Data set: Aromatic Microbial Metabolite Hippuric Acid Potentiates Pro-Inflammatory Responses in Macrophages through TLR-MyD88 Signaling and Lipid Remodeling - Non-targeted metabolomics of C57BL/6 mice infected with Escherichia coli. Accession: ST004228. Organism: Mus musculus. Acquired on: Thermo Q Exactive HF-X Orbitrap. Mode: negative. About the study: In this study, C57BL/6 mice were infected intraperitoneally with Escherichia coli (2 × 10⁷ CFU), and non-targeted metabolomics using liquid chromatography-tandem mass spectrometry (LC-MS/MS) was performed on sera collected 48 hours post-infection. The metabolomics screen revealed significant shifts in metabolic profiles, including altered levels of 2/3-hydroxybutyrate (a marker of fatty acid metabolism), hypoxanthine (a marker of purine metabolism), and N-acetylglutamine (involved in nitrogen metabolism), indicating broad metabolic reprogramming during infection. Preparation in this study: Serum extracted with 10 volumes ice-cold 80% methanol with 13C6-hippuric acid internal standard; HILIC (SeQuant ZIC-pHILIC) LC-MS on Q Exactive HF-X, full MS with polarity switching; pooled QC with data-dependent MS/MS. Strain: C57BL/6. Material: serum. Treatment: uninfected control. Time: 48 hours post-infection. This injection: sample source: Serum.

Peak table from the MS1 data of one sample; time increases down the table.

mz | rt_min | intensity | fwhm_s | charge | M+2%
156.9461 | 19.13 | 2.8e6 | 14 | - | -
91.0221 | 19.13 | 2.5e6 | 3 | - | -
157.1234 | 19.13 | 1.7e6 | 6 | - | -
94.9930 | 19.13 | 8.5e5 | 8 | - | -
163.1128 | 19.13 | 6.0e5 | 5 | - | -
208.0979 | 19.17 | 2.3e5 | 17 | - | -
235.1215 | 19.17 | 2.0e5 | 18 | 1 | -
121.0294 | 19.19 | 1.5e6 | 14 | - | -
218.9206 | 19.22 | 3.6e5 | 24 | - | -
258.9131 | 19.22 | 3.0e5 | 26 | - | -
416.8667 | 19.22 | 2.0e5 | 23 | - | -
84.0091 | 19.24 | 2.3e6 | 25 | - | -
96.9697 | 19.24 | 8.6e5 | 24 | - | -
164.1161 | 19.26 | 5.0e5 | 8 | 1 | -
91.0221 | 19.28 | 2.9e6 | 10 | - | -
121.0294 | 19.28 | 1.7e6 | 5 | - | -
76.9700 | 19.30 | 4.1e5 | 33 | - | -
138.0196 | 19.32 | 3.3e6 | 15 | - | -
73.0295 | 19.32 | 8.2e5 | 11 | - | -
205.1598 | 19.32 | 3.9e5 | 22 | 1 | -
95.9801 | 19.32 | 3.7e5 | 32 | - | -
233.1911 | 19.34 | 3.7e5 | 11 | 1 | -
143.1077 | 19.36 | 2.1e6 | 20 | - | -
157.1234 | 19.36 | 1.9e6 | 16 | - | -
172.9579 | 19.36 | 1.6e6 | 10 | - | -
248.9733 | 19.36 | 2.0e5 | 17 | - | -
121.0294 | 19.38 | 1.7e6 | 10 | - | -
89.0244 | 19.38 | 5.9e5 | 8 | - | -
188.9394 | 19.38 | 3.1e5 | 96 | - | -
76.9700 | 19.40 | 5.0e5 | 13 | - | -
162.9601 | 19.40 | 4.2e5 | 100 | - | -
122.9675 | 19.40 | 2.9e5 | 114 | - | -
170.9970 | 19.42 | 3.2e5 | 184 | - | -
154.9473 | 19.42 | 2.3e5 | 70 | - | -
172.9579 | 19.44 | 1.7e6 | 13 | - | -
129.0921 | 19.44 | 8.8e5 | 250 | - | -
228.9319 | 19.44 | 3.2e5 | 25 | - | -
91.0221 | 19.47 | 3.0e6 | 5 | - | -
232.9247 | 19.49 | 2.1e5 | 68 | - | -
138.0196 | 19.51 | 3.4e6 | 12 | - | -
115.0764 | 19.51 | 1.9e6 | 12 | - | -
237.1246 | 19.51 | 1.3e6 | 36 | - | -
91.0221 | 19.53 | 3.1e6 | 6 | - | -
195.9058 | 19.53 | 1.0e6 | 6 | - | -
96.9697 | 19.53 | 9.8e5 | 16 | - | -
157.1233 | 19.55 | 2.1e6 | 13 | - | -
101.0608 | 19.55 | 1.8e6 | 41 | - | -
112.9856 | 19.55 | 7.1e5 | 20 | - | -
192.9114 | 19.55 | 3.5e5 | 45 | - | -
351.3113 | 19.55 | 2.4e5 | 37 | - | -
91.0221 | 19.57 | 3.1e6 | 8 | - | -
166.0543 | 19.57 | 2.1e6 | 38 | - | -
141.0112 | 19.57 | 3.6e5 | 15 | 1 | 34
129.0920 | 19.59 | 9.4e5 | 9 | - | -
87.0451 | 19.61 | 1.3e6 | 44 | - | -
94.9929 | 19.61 | 4.0e5 | 6 | - | -
143.1077 | 19.63 | 2.3e6 | 21 | - | -
157.1233 | 19.63 | 2.1e6 | 12 | - | -
117.9286 | 19.63 | 9.0e5 | 33 | - | -
121.0294 | 19.67 | 1.9e6 | 8 | - | -
172.9578 | 19.69 | 1.4e6 | 12 | - | -
273.8832 | 19.69 | 2.7e5 | 31 | - | -
118.9268 | 19.69 | 1.9e5 | 54 | - | -
115.0764 | 19.70 | 2.0e6 | 9 | - | -
272.8834 | 19.70 | 1.4e6 | 38 | - | -
73.0295 | 19.70 | 9.4e5 | 22 | - | -
76.9700 | 19.70 | 5.5e5 | 12 | - | -
75.0087 | 19.70 | 4.6e5 | 9 | - | -
114.9340 | 19.70 | 3.5e5 | 54 | - | -
350.8606 | 19.70 | 2.4e5 | 29 | - | -
195.9058 | 19.74 | 1.0e6 | 6 | - | -
112.9855 | 19.78 | 1.0e6 | 14 | - | -
89.0244 | 19.78 | 6.6e5 | 24 | - | -
156.9461 | 19.78 | 2.6e5 | 9 | - | -
91.0221 | 19.80 | 3.3e6 | 7 | - | -
195.9058 | 19.80 | 9.3e5 | 23 | - | -
95.9801 | 19.80 | 5.4e5 | 92 | - | -
143.9155 | 19.80 | 4.3e5 | 69 | - | -
129.0921 | 19.82 | 9.6e5 | 13 | - | -
75.0087 | 19.82 | 6.4e5 | 7 | - | -
143.1077 | 19.86 | 2.4e6 | 8 | - | -
115.0764 | 19.86 | 2.1e6 | 9 | - | -
73.0295 | 19.86 | 9.2e5 | 9 | - | -
76.9700 | 19.86 | 5.3e5 | 9 | - | -
117.9286 | 19.88 | 7.7e5 | 12 | - | -
89.0245 | 19.88 | 7.2e5 | 6 | - | -
93.0013 | 19.88 | 4.1e5 | 16 | - | -
219.1755 | 19.90 | 3.6e6 | 54 | - | -
91.0221 | 19.90 | 3.1e6 | 5 | - | -
115.0764 | 19.92 | 2.2e6 | 7 | - | -
73.0295 | 19.92 | 1.0e6 | 6 | - | -
174.9567 | 19.92 | 8.8e5 | 17 | - | -
138.0196 | 19.94 | 3.5e6 | 14 | - | -
91.0221 | 19.94 | 3.3e6 | 12 | - | -
121.0294 | 19.94 | 2.0e6 | 25 | - | -
172.9579 | 19.94 | 1.3e6 | 13 | - | -
112.9856 | 19.94 | 1.1e6 | 9 | - | -
105.9359 | 19.94 | 4.5e5 | 53 | - | -
96.9697 | 19.95 | 1.0e6 | 24 | - | -
128.0352 | 19.95 | 5.6e5 | 6 | - | -
89.0244 | 19.97 | 7.8e5 | 43 | - | -
234.8722 | 19.97 | 2.1e5 | 117 | - | -
166.0543 | 19.99 | 2.4e6 | 51 | - | -
75.0088 | 20.01 | 9.6e5 | 12 | - | -
76.9701 | 20.09 | 4.7e5 | 7 | - | -
115.0764 | 20.13 | 2.2e6 | 14 | - | -
112.9856 | 20.13 | 1.3e6 | 10 | - | -
163.1128 | 20.15 | 8.8e5 | 25 | - | -
320.8955 | 20.15 | 1.9e5 | 147 | - | -
91.0221 | 20.17 | 3.6e6 | 7 | - | -
172.9579 | 20.17 | 1.2e6 | 22 | - | -
117.9286 | 20.17 | 5.2e5 | 28 | - | -
143.1077 | 20.20 | 2.6e6 | 27 | - | -
138.0196 | 20.22 | 3.7e6 | 16 | - | -
157.1234 | 20.22 | 2.5e6 | 36 | - | -
129.0921 | 20.22 | 1.1e6 | 24 | - | -
76.9700 | 20.22 | 4.6e5 | 8 | - | -
238.8701 | 20.26 | 2.3e5 | 125 | - | -
91.0221 | 20.28 | 3.5e6 | 22 | - | -
115.0764 | 20.28 | 2.3e6 | 6 | - | -
171.1391 | 20.28 | 1.3e6 | 27 | - | -
107.9341 | 20.28 | 2.1e5 | 105 | - | -
84.0091 | 20.30 | 1.6e6 | 29 | - | -
112.9856 | 20.30 | 1.4e6 | 10 | - | -
101.0607 | 20.34 | 1.9e6 | 9 | - | -
76.9700 | 20.34 | 4.5e5 | 20 | - | -
128.0353 | 20.38 | 6.1e5 | 27 | - | -
85.9996 | 20.38 | 4.1e5 | 27 | - | -
240.8709 | 20.42 | 3.4e5 | 117 | - | -
85.9996 | 20.44 | 4.8e5 | 6 | - | -
121.0294 | 20.46 | 2.0e6 | 20 | - | -
112.9856 | 20.46 | 1.5e6 | 9 | - | -
128.0353 | 20.46 | 5.7e5 | 3 | - | -
93.0013 | 20.47 | 4.4e5 | 14 | - | -
115.0764 | 20.53 | 2.3e6 | 17 | - | -
73.0295 | 20.53 | 1.0e6 | 24 | - | -
85.9996 | 20.53 | 4.3e5 | 7 | - | -
129.0921 | 20.55 | 1.1e6 | 23 | - | -
152.0353 | 20.55 | 4.2e5 | 69 | - | -
138.0196 | 20.57 | 3.6e6 | 19 | - | -
91.0221 | 20.57 | 3.5e6 | 7 | - | -
157.1234 | 20.57 | 2.5e6 | 8 | - | -
121.0295 | 20.57 | 2.1e6 | 8 | - | -
112.9856 | 20.57 | 1.7e6 | 8 | - | -
237.8713 | 20.57 | 2.1e5 | 121 | - | -
171.1391 | 20.59 | 1.4e6 | 17 | - | -
227.2018 | 20.59 | 1.1e6 | 57 | - | -
73.0295 | 20.59 | 1.1e6 | 6 | - | -
96.9697 | 20.59 | 9.5e5 | 17 | - | -
172.9579 | 20.59 | 7.2e5 | 10 | - | -
128.0353 | 20.61 | 6.2e5 | 21 | - | -
129.0921 | 20.67 | 1.1e6 | 6 | - | -
143.1077 | 20.71 | 2.8e6 | 12 | - | -
115.0764 | 20.71 | 2.3e6 | 6 | - | -
85.9996 | 20.71 | 4.4e5 | 9 | - | -
163.1128 | 20.73 | 8.0e5 | 22 | - | -
115.0764 | 20.76 | 2.4e6 | 5 | - | -
171.1390 | 20.76 | 1.3e6 | 12 | - | -
166.0543 | 20.78 | 2.4e6 | 22 | - | -
112.9856 | 20.78 | 1.9e6 | 12 | - | -
75.0087 | 20.78 | 1.4e6 | 20 | - | -
227.2018 | 20.78 | 1.2e6 | 12 | - | -
129.0921 | 20.78 | 1.1e6 | 10 | - | -
76.9700 | 20.80 | 4.6e5 | 7 | - | -
163.1128 | 20.82 | 8.5e5 | 8 | - | -
89.0244 | 20.82 | 7.8e5 | 21 | - | -
143.1076 | 20.84 | 2.8e6 | 5 | - | -
128.0352 | 20.86 | 6.1e5 | 8 | - | -
115.0764 | 20.88 | 2.4e6 | 6 | - | -
73.0295 | 20.92 | 1.1e6 | 8 | - | -
85.9996 | 20.92 | 3.7e5 | 35 | - | -
75.0087 | 20.94 | 1.4e6 | 9 | - | -
163.1128 | 20.94 | 8.2e5 | 5 | - | -
172.9579 | 20.96 | 6.1e5 | 18 | - | -
171.1391 | 20.99 | 1.4e6 | 15 | - | -
163.1128 | 21.01 | 8.4e5 | 5 | - | -
128.0353 | 21.01 | 5.7e5 | 6 | - | -
101.0607 | 21.03 | 2.2e6 | 44 | - | -
85.0295 | 21.05 | 4.9e5 | 74 | - | -
76.9700 | 21.07 | 4.7e5 | 14 | - | -
143.1077 | 21.09 | 2.8e6 | 16 | - | -
75.0087 | 21.09 | 1.6e6 | 13 | - | -
171.1391 | 21.09 | 1.4e6 | 13 | - | -
73.0295 | 21.09 | 1.1e6 | 15 | - | -
128.0353 | 21.09 | 5.8e5 | 5 | - | -
112.9856 | 21.11 | 2.3e6 | 32 | - | -
227.2018 | 21.11 | 1.3e6 | 28 | - | -
115.0764 | 21.13 | 2.5e6 | 15 | - | -
121.0294 | 21.13 | 2.1e6 | 37 | - | -
163.1129 | 21.13 | 9.2e5 | 8 | - | -
93.0013 | 21.13 | 4.5e5 | 32 | - | -
166.0543 | 21.15 | 2.5e6 | 22 | - | -
76.9700 | 21.15 | 4.7e5 | 6 | - | -
143.1077 | 21.17 | 2.9e6 | 10 | - | -
138.0196 | 21.24 | 3.6e6 | 44 | - | -
166.0543 | 21.24 | 2.6e6 | 6 | - | -
115.0764 | 21.24 | 2.5e6 | 16 | - | -
157.1233 | 21.24 | 2.5e6 | 9 | - | -
87.0451 | 21.26 | 2.0e6 | 103 | - | -
76.9700 | 21.26 | 5.0e5 | 5 | - | -
101.0607 | 21.30 | 2.4e6 | 16 | - | -
213.0154 | 21.30 | 3.5e5 | 164 | - | -
115.0764 | 21.32 | 2.4e6 | 9 | - | -
227.2017 | 21.32 | 1.3e6 | 6 | - | -
76.9700 | 21.32 | 4.3e5 | 6 | - | -
166.0543 | 21.34 | 2.7e6 | 6 | - | -
157.1233 | 21.34 | 2.5e6 | 20 | - | -
154.0873 | 21.34 | 4.5e5 | 61 | - | -
143.1076 | 21.38 | 2.9e6 | 8 | - | -
93.0013 | 21.38 | 4.4e5 | 7 | - | -
101.0607 | 21.40 | 2.3e6 | 12 | - | -
73.0295 | 21.40 | 1.2e6 | 25 | - | -
85.9996 | 21.40 | 3.5e5 | 67 | - | -
91.0221 | 21.42 | 3.7e6 | 8 | - | -
227.2017 | 21.42 | 1.4e6 | 6 | - | -
163.1128 | 21.42 | 9.2e5 | 22 | - | -
112.9856 | 21.44 | 2.4e6 | 16 | - | -
121.0294 | 21.44 | 2.2e6 | 14 | - | -
75.0087 | 21.44 | 1.7e6 | 17 | - | -
95.9801 | 21.44 | 4.1e5 | 17 | - | -
76.9700 | 21.46 | 4.7e5 | 8 | - | -
166.0514 | 21.49 | 2.0e5 | 144 | - | -
75.0087 | 21.53 | 1.8e6 | 6 | - | -
171.1390 | 21.53 | 1.5e6 | 13 | - | -
84.0091 | 21.53 | 1.5e6 | 33 | - | -
154.0873 | 21.53 | 4.5e5 | 12 | - | -
91.0221 | 21.55 | 3.8e6 | 10 | - | -
115.0764 | 21.55 | 2.6e6 | 24 | - | -
172.9579 | 21.55 | 5.8e5 | 18 | - | -
143.1077 | 21.57 | 3.1e6 | 8 | - | -
163.1128 | 21.57 | 9.0e5 | 17 | - | -
279.2331 | 21.57 | 3.1e5 | 5 | 1 | -
166.0543 | 21.59 | 2.9e6 | 15 | - | -
128.0352 | 21.61 | 5.6e5 | 31 | - | -
91.0221 | 21.63 | 3.7e6 | 8 | - | -
96.9697 | 21.63 | 8.2e5 | 15 | - | -
95.9801 | 21.63 | 4.1e5 | 14 | - | -
157.1233 | 21.65 | 2.3e6 | 7 | - | -
121.0294 | 21.65 | 2.2e6 | 7 | - | -
143.1077 | 21.67 | 3.0e6 | 6 | - | -
166.0543 | 21.69 | 3.1e6 | 6 | - | -
237.1246 | 21.69 | 2.8e6 | 33 | - | -
75.0087 | 21.69 | 1.9e6 | 9 | - | -
101.0607 | 21.71 | 2.3e6 | 26 | - | -
166.0543 | 21.76 | 3.1e6 | 7 | - | -
143.1077 | 21.78 | 3.0e6 | 7 | - | -
121.0294 | 21.78 | 2.1e6 | 7 | - | -
171.1391 | 21.80 | 1.4e6 | 35 | - | -
85.0295 | 21.82 | 6.4e5 | 52 | - | -
169.0982 | 21.84 | 6.2e5 | 68 | - | -
129.0921 | 21.86 | 1.2e6 | 16 | - | -
75.0087 | 21.90 | 2.0e6 | 17 | - | -
172.9579 | 21.92 | 7.1e5 | 17 | - | -
93.0013 | 21.94 | 4.8e5 | 33 | - | -
96.9697 | 21.97 | 7.9e5 | 38 | - | -
76.9700 | 21.97 | 4.5e5 | 26 | - | -
143.1077 | 21.99 | 3.0e6 | 21 | - | -
121.0295 | 21.99 | 2.2e6 | 9 | - | -
73.0295 | 21.99 | 1.3e6 | 26 | - | -
89.0244 | 21.99 | 9.0e5 | 52 | - | -
85.0295 | 21.99 | 6.3e5 | 5 | - | -
116.9285 | 22.03 | 6.5e5 | 31 | - | -
154.0873 | 22.07 | 4.6e5 | 31 | - | -
163.1129 | 22.11 | 8.0e5 | 14 | - | -
91.0221 | 22.13 | 3.9e6 | 31 | - | -
138.0196 | 22.13 | 3.6e6 | 14 | - | -
166.0543 | 22.13 | 3.5e6 | 21 | - | -
157.1234 | 22.13 | 2.4e6 | 16 | - | -
101.0607 | 22.13 | 2.4e6 | 56 | - | -
84.0091 | 22.13 | 1.5e6 | 54 | - | -
73.0295 | 22.13 | 1.4e6 | 5 | - | -
115.0764 | 22.15 | 2.5e6 | 9 | - | -
112.9856 | 22.19 | 2.4e6 | 18 | - | -
87.0451 | 22.19 | 2.1e6 | 52 | - | -
172.9578 | 22.19 | 7.5e5 | 10 | - | -
121.0294 | 22.21 | 2.1e6 | 12 | - | -
115.0400 | 22.21 | 3.7e5 | 54 | - | -
171.1391 | 22.24 | 1.5e6 | 20 | - | -
237.1246 | 22.32 | 2.8e6 | 32 | - | -
115.0764 | 22.32 | 2.6e6 | 10 | - | -
93.0013 | 22.36 | 4.8e5 | 13 | - | -
115.0764 | 22.38 | 2.7e6 | 9 | - | -
75.0087 | 22.38 | 1.9e6 | 25 | - | -
172.9578 | 22.38 | 7.3e5 | 16 | - | -
112.9856 | 22.44 | 2.4e6 | 8 | - | -
157.1233 | 22.44 | 2.4e6 | 20 | - | -
135.9709 | 22.44 | 4.3e5 | 142 | - | -
76.9700 | 22.44 | 4.3e5 | 22 | - | -
129.0920 | 22.55 | 1.2e6 | 9 | - | -
135.9709 | 22.55 | 4.4e5 | 9 | - | -
163.1128 | 22.57 | 8.5e5 | 10 | - | -
112.9856 | 22.59 | 2.5e6 | 13 | - | -
121.0294 | 22.59 | 2.2e6 | 13 | - | -
143.1077 | 22.63 | 3.0e6 | 13 | - | -
157.1233 | 22.63 | 2.6e6 | 13 | - | -
75.0087 | 22.63 | 1.8e6 | 8 | - | -
163.1128 | 22.67 | 8.0e5 | 6 | - | -
135.9709 | 22.70 | 4.2e5 | 5 | - | -
115.0764 | 22.72 | 2.6e6 | 8 | - | -
227.2018 | 22.72 | 1.4e6 | 74 | - | -
89.0244 | 22.72 | 9.5e5 | 63 | - | -
154.0873 | 22.72 | 4.9e5 | 10 | - | -
76.9700 | 22.72 | 4.7e5 | 28 | - | -
143.1076 | 22.74 | 3.0e6 | 6 | - | -
172.9578 | 22.74 | 7.2e5 | 10 | - | -
115.0764 | 22.76 | 2.6e6 | 6 | - | -
157.1233 | 22.76 | 2.6e6 | 8 | - | -
87.0451 | 22.76 | 2.1e6 | 8 | - | -
129.0920 | 22.76 | 1.2e6 | 8 | - | -
163.1128 | 22.76 | 8.8e5 | 8 | - | -
91.0221 | 22.78 | 3.7e6 | 23 | - | -
87.0451 | 22.91 | 2.0e6 | 6 | - | -
171.1391 | 22.91 | 1.5e6 | 16 | - | -
163.1129 | 22.91 | 8.3e5 | 8 | - | -
121.0294 | 22.93 | 2.2e6 | 8 | - | -
115.0764 | 22.95 | 2.6e6 | 18 | - | -
143.1077 | 22.99 | 3.2e6 | 14 | - | -
163.1128 | 22.99 | 8.1e5 | 5 | - | -
121.0294 | 23.01 | 2.3e6 | 6 | - | -
172.9579 | 23.01 | 6.1e5 | 6 | - | -
161.0455 | 23.01 | 5.2e5 | 5 | - | -
101.0607 | 23.09 | 2.2e6 | 75 | - | -
84.0091 | 23.09 | 1.6e6 | 101 | - | -
227.2018 | 23.09 | 1.5e6 | 39 | - | -
129.0921 | 23.09 | 1.2e6 | 16 | - | -
163.1128 | 23.09 | 8.4e5 | 15 | - | -
73.0295 | 23.11 | 1.3e6 | 34 | - | -
76.9700 | 23.11 | 4.7e5 | 10 | - | -
157.1233 | 23.16 | 2.7e6 | 17 | - | -
75.0087 | 23.18 | 1.8e6 | 8 | - | -
170.9969 | 23.20 | 4.4e5 | 90 | - | -
85.9996 | 23.20 | 3.8e5 | 71 | - | -
172.9578 | 23.24 | 6.4e5 | 9 | - | -
76.9700 | 23.24 | 4.5e5 | 6 | - | -
138.0196 | 23.26 | 3.4e6 | 61 | - | -
143.1077 | 23.26 | 3.0e6 | 11 | - | -
121.0294 | 23.26 | 2.3e6 | 25 | - | -
75.0087 | 23.26 | 1.9e6 | 14 | - | -
112.9855 | 23.28 | 2.7e6 | 10 | - | -
96.9697 | 23.28 | 7.1e5 | 16 | - | -
135.9709 | 23.28 | 4.7e5 | 53 | - | -
115.0764 | 23.37 | 2.5e6 | 9 | - | -
163.1128 | 23.37 | 9.1e5 | 22 | - | -
154.0873 | 23.37 | 4.5e5 | 5 | - | -
157.1233 | 23.43 | 2.6e6 | 6 | - | -
172.9578 | 23.43 | 6.6e5 | 15 | - | -
170.9969 | 23.43 | 4.8e5 | 18 | - | -
115.0764 | 23.47 | 2.5e6 | 6 | - | -
96.9697 | 23.47 | 6.3e5 | 7 | - | -
75.0087 | 23.49 | 1.9e6 | 17 | - | -
171.1390 | 23.49 | 1.5e6 | 26 | - | -
116.9284 | 23.51 | 5.3e5 | 14 | - | -
95.9801 | 23.55 | 4.3e5 | 109 | - | -
91.0221 | 23.57 | 3.5e6 | 30 | - | -
143.1076 | 23.57 | 3.2e6 | 8 | - | -
73.0295 | 23.57 | 1.2e6 | 17 | - | -
129.0920 | 23.57 | 1.2e6 | 26 | - | -
115.0764 | 23.59 | 2.5e6 | 13 | - | -
89.0244 | 23.59 | 1.0e6 | 48 | - | -
112.9855 | 23.60 | 2.7e6 | 13 | - | -
157.1233 | 23.60 | 2.6e6 | 8 | - | -
213.0154 | 23.60 | 3.9e5 | 69 | - | -
76.9700 | 23.62 | 4.7e5 | 24 | - | -
121.0294 | 23.64 | 2.3e6 | 15 | - | -
143.1077 | 23.66 | 2.8e6 | 5 | - | -
169.0982 | 23.74 | 8.5e5 | 109 | - | -
172.9579 | 23.76 | 6.5e5 | 21 | - | -
121.0294 | 23.78 | 2.3e6 | 5 | - | -
91.0221 | 23.80 | 3.2e6 | 10 | - | -
163.1128 | 23.80 | 8.5e5 | 11 | - | -
154.0873 | 23.80 | 4.9e5 | 33 | - | -
85.9996 | 23.80 | 4.4e5 | 10 | - | -
112.9856 | 23.82 | 2.8e6 | 17 | - | -
121.0295 | 23.85 | 2.4e6 | 16 | - | -
143.1077 | 23.87 | 3.3e6 | 18 | - | -
115.0764 | 23.87 | 2.6e6 | 16 | - | -
128.0353 | 23.89 | 4.3e5 | 127 | - | -
116.9285 | 23.91 | 5.0e5 | 9 | - | -
73.0295 | 23.93 | 1.3e6 | 9 | - | -
76.9700 | 23.93 | 5.0e5 | 6 | - | -
75.0087 | 23.95 | 1.9e6 | 16 | - | -
129.0921 | 23.95 | 1.2e6 | 54 | - | -
170.9969 | 24.04 | 6.2e5 | 37 | - | -
115.0764 | 24.06 | 2.6e6 | 11 | - | -
163.1129 | 24.06 | 8.7e5 | 11 | - | -
76.9700 | 24.06 | 5.0e5 | 11 | - | -
91.0221 | 24.08 | 3.3e6 | 21 | - | -
143.1077 | 24.08 | 3.1e6 | 9 | - | -
157.1234 | 24.08 | 2.7e6 | 37 | - | -
172.9579 | 24.08 | 6.7e5 | 20 | - | -
116.9285 | 24.14 | 5.3e5 | 22 | - | -
91.0221 | 24.18 | 3.2e6 | 6 | - | -
73.0295 | 24.18 | 1.2e6 | 11 | - | -
171.1391 | 24.20 | 1.7e6 | 42 | - | -
89.0244 | 24.20 | 1.1e6 | 62 | - | -
85.0295 | 24.20 | 7.0e5 | 54 | - | -
121.0294 | 24.22 | 2.4e6 | 9 | - | -
154.0873 | 24.22 | 4.9e5 | 17 | - | -
75.0087 | 24.24 | 1.9e6 | 15 | - | -
76.9700 | 24.26 | 4.8e5 | 9 | - | -
